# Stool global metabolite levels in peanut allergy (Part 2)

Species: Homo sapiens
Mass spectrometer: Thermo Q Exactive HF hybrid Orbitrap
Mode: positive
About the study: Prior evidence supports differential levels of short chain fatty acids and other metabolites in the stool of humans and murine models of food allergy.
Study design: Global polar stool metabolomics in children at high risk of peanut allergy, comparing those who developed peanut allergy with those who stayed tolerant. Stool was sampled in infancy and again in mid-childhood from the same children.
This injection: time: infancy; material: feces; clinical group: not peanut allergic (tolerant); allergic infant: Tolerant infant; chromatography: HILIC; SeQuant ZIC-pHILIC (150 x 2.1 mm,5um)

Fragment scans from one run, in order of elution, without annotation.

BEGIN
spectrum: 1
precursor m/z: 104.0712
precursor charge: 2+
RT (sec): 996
ProductMz, abundance
58.0660, 27
58.9338, 6
60.0816, 100
64.0428, 5
69.0343, 11
69.3482, 6
70.6921, 6
72.1475, 6
72.1618, 6
72.2801, 5
72.3005, 8
72.3060, 6
75.2612, 7
75.3861, 7
77.9370, 7
78.6983, 5
78.7276, 7
78.7339, 5
82.1984, 5
85.8711, 5
86.0245, 5
86.0518, 6
86.0603, 25
86.0971, 7
86.1141, 5
86.3555, 6
87.0448, 57
87.0951, 6
87.1003, 42
94.4481, 8
99.6132, 5
104.0707, 10
107.8737, 7
109.2838, 5
109.3277, 5
121.7766, 5
END

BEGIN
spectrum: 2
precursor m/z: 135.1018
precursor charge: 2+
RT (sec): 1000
ProductMz, abundance
54.1240, 9
55.6863, 11
58.9354, 14
64.2997, 12
64.4130, 11
66.9154, 9
69.6582, 14
69.8470, 10
72.4935, 12
73.0656, 100
75.6713, 13
75.7151, 13
77.7615, 12
77.9412, 16
78.8907, 11
78.9271, 11
78.9594, 10
78.9948, 13
79.0277, 13
79.0417, 19
82.4880, 9
82.6028, 12
82.6194, 12
86.2999, 11
86.3646, 11
86.3938, 12
90.4407, 12
90.4936, 13
96.2250, 11
104.5390, 11
123.6020, 11
132.0324, 11
143.4344, 12
END

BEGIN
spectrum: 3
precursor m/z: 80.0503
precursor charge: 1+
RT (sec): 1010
ProductMz, abundance
53.0395, 1
80.0502, 100
END

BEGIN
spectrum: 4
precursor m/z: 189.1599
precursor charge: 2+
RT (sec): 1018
ProductMz, abundance
56.0503, 3
60.0817, 34
67.0551, 3
72.5491, 3
78.9946, 3
84.0815, 77
86.3651, 3
130.0864, 63
189.1598, 100
END

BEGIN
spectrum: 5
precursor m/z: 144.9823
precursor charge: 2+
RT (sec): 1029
ProductMz, abundance
58.9342, 4
62.9299, 45
72.3092, 4
72.3244, 5
72.3302, 4
72.3456, 4
72.4018, 4
72.4077, 4
75.4171, 4
75.4559, 4
75.4752, 3
75.5076, 4
77.9410, 3
78.7299, 4
78.7468, 4
78.7535, 4
78.7586, 4
78.7709, 6
78.8258, 4
78.8567, 3
78.8719, 4
82.3852, 4
86.0920, 4
86.0974, 21
86.1550, 4
86.1725, 4
86.3621, 4
90.1202, 4
90.1608, 4
90.2282, 3
94.5491, 4
107.8760, 3
121.9665, 100
128.1076, 17
144.9826, 4
153.6250, 5
END

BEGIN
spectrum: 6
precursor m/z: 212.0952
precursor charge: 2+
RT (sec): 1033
ProductMz, abundance
58.0660, 6
59.0502, 1
72.0815, 5
85.4913, 1
88.0764, 1
90.0921, 3
123.0111, 4
168.0689, 1
212.0951, 100
END

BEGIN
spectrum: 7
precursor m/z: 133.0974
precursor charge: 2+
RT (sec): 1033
ProductMz, abundance
70.0659, 100
116.0709, 43
END

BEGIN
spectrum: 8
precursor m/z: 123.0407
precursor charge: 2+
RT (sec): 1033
ProductMz, abundance
54.1295, 6
63.9606, 7
72.0967, 6
72.2726, 8
77.9439, 7
78.4700, 7
78.5059, 5
78.5766, 6
78.5842, 6
78.7006, 8
80.0501, 8
82.0142, 8
82.0307, 6
85.7981, 6
89.9516, 7
90.0698, 6
94.3247, 5
100.0249, 100
103.9099, 7
105.2970, 6
107.8818, 7
118.0355, 24
131.2631, 8
END

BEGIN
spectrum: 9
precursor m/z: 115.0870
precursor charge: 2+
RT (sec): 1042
ProductMz, abundance
70.0659, 100
97.0765, 7
115.0868, 25
END

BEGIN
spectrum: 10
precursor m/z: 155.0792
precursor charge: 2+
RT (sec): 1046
ProductMz, abundance
54.1307, 12
58.9386, 11
64.4110, 10
64.6568, 11
67.1879, 11
69.7461, 10
69.7716, 12
72.6700, 11
72.7607, 13
72.9051, 13
75.8288, 14
75.8524, 12
76.1405, 11
77.9472, 16
79.1576, 12
79.1832, 13
79.2202, 20
79.2372, 13
79.3618, 12
79.3898, 12
79.4384, 10
79.4455, 13
79.4676, 11
82.7110, 11
83.0182, 12
86.3707, 10
95.1195, 11
96.2307, 11
107.8875, 13
109.1014, 12
114.0916, 24
132.2926, 12
138.0525, 100
138.5738, 10
155.0802, 83
END

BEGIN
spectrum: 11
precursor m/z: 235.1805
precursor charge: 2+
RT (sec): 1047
ProductMz, abundance
58.0660, 6
86.0971, 100
235.1806, 49
END

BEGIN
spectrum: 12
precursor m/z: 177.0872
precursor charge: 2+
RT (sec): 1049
ProductMz, abundance
70.0660, 100
72.0816, 4
75.9643, 4
115.0872, 18
116.0709, 78
133.0972, 12
160.0974, 14
177.0873, 9
END

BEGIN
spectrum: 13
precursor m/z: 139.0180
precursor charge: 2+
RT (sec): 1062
ProductMz, abundance
54.1226, 30
56.9085, 23
56.9655, 100
58.9327, 23
69.5215, 26
69.6499, 25
69.6680, 32
72.4657, 37
72.5577, 27
72.5807, 28
75.5305, 37
75.5704, 27
78.8202, 26
78.8751, 27
79.0362, 25
82.3877, 32
82.5139, 26
86.3574, 42
86.3634, 35
86.5339, 29
94.5047, 35
94.6362, 27
94.6446, 23
107.8716, 33
115.5828, 29
115.6068, 24
121.9917, 25
132.0541, 28
132.0664, 27
132.0795, 38
154.0293, 27
END

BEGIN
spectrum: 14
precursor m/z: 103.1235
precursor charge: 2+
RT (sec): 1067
ProductMz, abundance
69.0708, 7
86.0607, 82
86.0971, 100
END

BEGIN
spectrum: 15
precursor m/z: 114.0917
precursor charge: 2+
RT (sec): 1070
ProductMz, abundance
55.0553, 1
57.2385, 1
57.4839, 1
58.9373, 1
68.0502, 3
69.0704, 6
70.7011, 1
71.9628, 1
72.0666, 1
75.1208, 1
77.7721, 1
78.3019, 1
78.3675, 1
78.3728, 1
78.3866, 1
78.4266, 1
79.0548, 7
82.0290, 1
85.6938, 1
86.3681, 1
89.8698, 1
94.0432, 1
94.1057, 1
94.3878, 1
96.0814, 5
96.2306, 1
97.0653, 1
107.8842, 1
114.0916, 100
END

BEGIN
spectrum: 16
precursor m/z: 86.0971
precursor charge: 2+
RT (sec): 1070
ProductMz, abundance
58.9381, 1
59.2609, 1
63.9423, 1
65.9320, 1
66.6774, 1
66.6964, 1
66.7058, 1
69.0342, 2
69.0707, 7
69.4721, 1
72.2042, 1
72.2103, 1
72.2279, 1
75.2831, 1
75.4964, 1
77.9467, 1
78.4808, 1
78.6407, 1
78.6474, 1
78.6962, 1
78.7295, 1
78.7366, 1
78.7523, 1
78.7715, 1
86.0971, 100
88.1673, 1
88.8617, 1
89.9883, 1
96.2298, 1
99.1011, 1
99.2155, 1
99.9113, 1
END

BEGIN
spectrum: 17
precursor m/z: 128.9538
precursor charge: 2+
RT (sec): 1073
ProductMz, abundance
57.0705, 2
62.9826, 22
64.1719, 2
69.5602, 2
69.5652, 2
70.6935, 2
72.3047, 2
72.4455, 2
72.4517, 3
72.4662, 2
72.4922, 3
72.5142, 2
75.4356, 2
75.6098, 2
75.6145, 2
75.6332, 2
77.9415, 4
78.7465, 2
78.8845, 3
78.8905, 2
78.8993, 3
78.9080, 2
78.9322, 3
78.9372, 3
82.0938, 2
82.4437, 2
82.4843, 3
82.5113, 2
86.3519, 2
90.0810, 3
96.2225, 2
107.8700, 2
107.8782, 3
128.9537, 100
136.3408, 2
138.5612, 3
END

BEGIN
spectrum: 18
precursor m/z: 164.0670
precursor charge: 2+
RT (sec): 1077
ProductMz, abundance
77.9420, 4
77.9613, 3
82.0145, 24
85.2079, 4
86.3635, 3
89.2193, 3
100.0248, 100
118.0353, 36
123.0407, 9
141.0510, 5
153.6403, 3
END

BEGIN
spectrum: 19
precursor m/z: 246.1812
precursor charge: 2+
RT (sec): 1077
ProductMz, abundance
72.0815, 74
75.3746, 2
78.5229, 3
78.5282, 3
78.5523, 3
78.5971, 3
78.7324, 3
78.9817, 2
82.1292, 4
84.0451, 3
86.3215, 2
86.3664, 2
101.0236, 3
121.7865, 2
131.1991, 3
140.0704, 3
153.0338, 4
158.0814, 45
175.1077, 23
229.1549, 46
246.1813, 100
END

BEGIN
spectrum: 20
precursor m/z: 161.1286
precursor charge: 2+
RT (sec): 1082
ProductMz, abundance
70.0659, 100
72.0814, 13
84.0814, 20
130.0864, 89
144.1021, 14
161.1285, 17
END

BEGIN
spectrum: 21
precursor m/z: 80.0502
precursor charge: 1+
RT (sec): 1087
ProductMz, abundance
53.0394, 2
80.0502, 100
END

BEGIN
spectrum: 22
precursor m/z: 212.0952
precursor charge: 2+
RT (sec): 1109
ProductMz, abundance
58.0660, 5
59.0501, 1
72.0816, 4
75.6368, 1
78.9602, 1
86.3335, 1
88.0763, 1
90.0918, 3
123.0112, 4
168.0689, 1
212.0952, 100
END

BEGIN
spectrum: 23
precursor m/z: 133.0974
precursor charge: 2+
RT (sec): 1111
ProductMz, abundance
70.0659, 100
115.0867, 7
116.0709, 45
END

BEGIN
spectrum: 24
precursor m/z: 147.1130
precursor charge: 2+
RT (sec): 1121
ProductMz, abundance
58.9347, 4
70.0660, 100
72.2428, 5
75.3528, 4
77.9416, 6
78.8209, 5
78.9396, 5
79.0527, 4
82.2807, 4
82.3725, 4
86.0970, 7
86.1384, 6
90.0214, 5
90.1925, 5
96.2234, 7
107.8801, 5
119.9011, 5
130.0867, 64
135.9524, 4
153.7342, 5
END

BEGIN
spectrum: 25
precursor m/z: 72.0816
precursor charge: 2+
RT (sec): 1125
ProductMz, abundance
55.0551, 1
69.5106, 1
72.0816, 100
86.3673, 1
END

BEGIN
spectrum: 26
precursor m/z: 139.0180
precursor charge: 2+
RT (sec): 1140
ProductMz, abundance
52.2075, 13
56.9656, 100
68.4555, 11
70.7003, 11
70.8281, 12
72.0856, 12
75.2224, 12
77.9468, 13
78.4122, 11
78.4985, 13
78.5212, 14
81.7667, 16
81.9096, 14
81.9884, 15
82.0547, 14
85.6410, 13
89.7046, 13
93.8200, 12
94.1692, 14
107.8862, 18
115.0597, 14
132.2060, 13
132.8536, 13
135.6510, 18
136.5081, 13
151.9327, 14
159.0768, 13
END

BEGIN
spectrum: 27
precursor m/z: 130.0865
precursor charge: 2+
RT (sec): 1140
ProductMz, abundance
70.0659, 71
84.0814, 100
130.0863, 75
END

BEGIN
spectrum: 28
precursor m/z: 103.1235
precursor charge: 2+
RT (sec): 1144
ProductMz, abundance
69.0707, 8
86.0971, 100
END

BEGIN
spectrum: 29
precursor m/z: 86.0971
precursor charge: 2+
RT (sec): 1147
ProductMz, abundance
69.0343, 1
69.0706, 5
77.9454, 1
86.0971, 100
END

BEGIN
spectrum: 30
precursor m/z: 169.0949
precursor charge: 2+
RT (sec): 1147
ProductMz, abundance
58.9416, 6
64.4210, 4
66.6430, 5
67.2451, 3
70.7016, 4
72.3795, 5
77.9470, 4
78.6159, 4
78.6793, 5
78.7090, 4
78.7997, 4
78.8215, 4
82.3670, 5
90.0075, 4
90.2357, 4
99.6510, 4
107.8880, 6
114.5242, 4
128.9543, 6
134.0600, 8
136.1191, 4
152.0705, 28
153.2196, 6
169.0950, 100
181.0161, 5
181.0336, 5
184.4984, 6
END

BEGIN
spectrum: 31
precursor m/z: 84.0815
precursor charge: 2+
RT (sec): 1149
ProductMz, abundance
55.0552, 2
56.0504, 14
58.9341, 1
67.0549, 1
69.2633, 1
72.1495, 1
75.2217, 1
75.2541, 1
75.2837, 1
77.9415, 1
78.5949, 1
78.6796, 1
78.7406, 1
82.0909, 1
82.2402, 1
84.0815, 100
85.7453, 1
85.8074, 1
85.8889, 1
85.9029, 1
86.3588, 1
96.2228, 1
END

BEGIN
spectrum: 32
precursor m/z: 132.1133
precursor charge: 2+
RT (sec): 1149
ProductMz, abundance
53.9125, 4
55.0553, 9
63.3038, 4
64.1837, 5
69.5907, 5
70.6945, 4
72.0817, 45
72.4212, 6
72.5013, 5
72.5223, 6
75.4456, 6
75.4501, 6
77.9421, 5
78.7635, 5
78.7710, 5
78.7792, 5
78.8543, 5
78.8896, 5
78.9401, 5
78.9454, 6
82.2728, 5
82.3004, 4
82.4943, 5
82.5977, 4
84.0813, 5
86.0971, 70
86.3642, 6
96.2222, 6
98.0606, 64
107.8766, 6
115.0870, 100
121.7763, 4
121.7855, 5
153.6288, 7
154.9658, 4
END

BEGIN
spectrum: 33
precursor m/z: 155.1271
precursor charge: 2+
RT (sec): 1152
ProductMz, abundance
60.0574, 4
90.0952, 100
137.1036, 51
155.1270, 11
END

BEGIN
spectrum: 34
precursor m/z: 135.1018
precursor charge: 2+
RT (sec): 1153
ProductMz, abundance
54.1300, 12
57.4271, 14
70.1437, 12
70.1482, 11
72.8390, 18
73.0656, 100
77.9494, 19
79.3167, 22
79.3765, 17
79.3911, 13
86.3712, 22
95.1432, 15
95.1496, 14
95.4529, 12
97.3856, 14
107.8907, 17
END

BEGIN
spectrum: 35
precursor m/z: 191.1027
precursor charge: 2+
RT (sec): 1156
ProductMz, abundance
56.0504, 5
84.0815, 100
129.1021, 5
130.0864, 68
147.1129, 24
191.1020, 10
END

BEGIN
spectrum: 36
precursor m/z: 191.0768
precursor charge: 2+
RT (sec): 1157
ProductMz, abundance
56.0502, 6
84.0814, 94
130.0863, 67
147.1128, 26
191.0767, 100
END

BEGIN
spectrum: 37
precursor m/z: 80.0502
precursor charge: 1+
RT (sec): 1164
ProductMz, abundance
53.0395, 2
80.0502, 100
END

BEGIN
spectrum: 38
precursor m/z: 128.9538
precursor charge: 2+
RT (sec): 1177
ProductMz, abundance
58.9366, 3
62.6860, 2
62.9824, 25
64.4177, 3
68.9219, 2
69.4753, 3
71.7648, 3
72.3983, 3
75.4775, 3
78.7911, 3
78.8074, 3
78.8299, 4
78.9003, 3
78.9125, 3
78.9788, 4
82.3696, 4
82.5278, 3
82.5339, 3
84.0815, 23
86.0457, 4
86.0734, 4
86.1423, 3
86.3045, 3
86.3285, 3
86.3667, 5
94.6508, 3
96.2309, 3
109.8937, 3
121.8414, 3
128.9537, 100
131.9974, 3
136.4305, 3
END

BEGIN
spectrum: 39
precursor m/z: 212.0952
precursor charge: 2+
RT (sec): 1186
ProductMz, abundance
58.0661, 5
59.0500, 1
72.0815, 4
88.0763, 2
90.0919, 3
123.0112, 4
168.0692, 1
212.0952, 100
END

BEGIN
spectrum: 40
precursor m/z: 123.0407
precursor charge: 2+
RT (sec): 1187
ProductMz, abundance
64.4199, 10
66.6459, 8
69.3369, 9
70.7011, 12
72.3232, 11
72.3667, 11
75.3549, 8
75.3612, 9
75.4251, 11
75.4432, 8
75.4478, 14
77.9491, 8
78.6174, 8
78.6795, 9
78.7382, 10
78.7506, 8
78.7624, 15
80.0501, 14
82.0145, 18
82.2016, 8
82.2796, 14
82.3401, 8
86.1312, 8
86.1412, 7
88.8734, 7
90.0735, 9
90.1221, 8
90.1368, 10
90.1830, 9
94.4471, 8
94.4781, 11
98.9718, 8
100.0250, 100
104.1299, 9
109.5422, 8
118.0354, 13
END
